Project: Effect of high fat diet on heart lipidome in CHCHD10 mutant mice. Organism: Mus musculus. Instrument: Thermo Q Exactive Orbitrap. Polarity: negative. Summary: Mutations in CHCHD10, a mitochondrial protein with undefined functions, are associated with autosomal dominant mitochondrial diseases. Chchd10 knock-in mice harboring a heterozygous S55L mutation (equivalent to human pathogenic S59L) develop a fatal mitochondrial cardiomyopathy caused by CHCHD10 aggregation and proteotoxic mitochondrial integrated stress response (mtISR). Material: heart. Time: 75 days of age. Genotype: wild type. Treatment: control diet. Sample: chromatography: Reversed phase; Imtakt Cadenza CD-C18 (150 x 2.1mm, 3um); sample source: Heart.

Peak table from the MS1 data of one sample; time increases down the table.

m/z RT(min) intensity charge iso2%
320.8869 0.18 8.0e4 1 -
241.8995 0.18 4.6e4 - -
214.8804 0.20 5.5e4 - -
1266.9874 0.33 4.8e4 - -
304.9147 1.24 1.0e5 - -
242.9439 1.36 5.4e4 - -
690.0284 1.78 6.4e4 - -
628.0573 1.80 2.2e5 - -
670.0495 1.80 1.7e5 - -
676.0671 1.80 1.0e5 - -
639.0080 1.80 9.2e4 - -
806.1340 1.80 8.7e4 1 -
293.1765 1.80 7.8e4 1 -
696.0455 1.80 5.3e4 - -
613.1406 1.82 2.8e5 1 -
311.1694 1.82 2.0e5 1 -
430.9926 1.82 1.7e5 - -
339.2004 1.82 1.2e5 1 -
665.0696 1.82 8.9e4 1 -
555.0882 1.82 4.9e4 - -
536.1148 1.84 5.1e5 - -
333.0596 1.84 5.0e5 - -
565.0485 1.84 4.4e5 1 -
314.0191 1.84 4.3e5 - -
533.1060 1.84 4.2e5 1 -
716.0845 1.84 3.9e5 - -
445.0535 1.84 3.6e5 1 -
572.1154 1.84 3.3e5 1 -
686.1425 1.84 3.0e5 1 -
239.0345 1.84 3.0e5 - -
715.1015 1.84 2.6e5 - -
542.0701 1.84 2.5e5 - -
325.0149 1.84 2.1e5 - -
728.1533 1.84 2.0e5 1 -
595.1433 1.84 1.6e5 - -
571.1301 1.84 1.5e5 - -
405.0739 1.84 1.4e5 - -
629.1357 1.84 1.3e5 - -
560.0807 1.84 1.3e5 - -
553.1285 1.84 1.2e5 - -
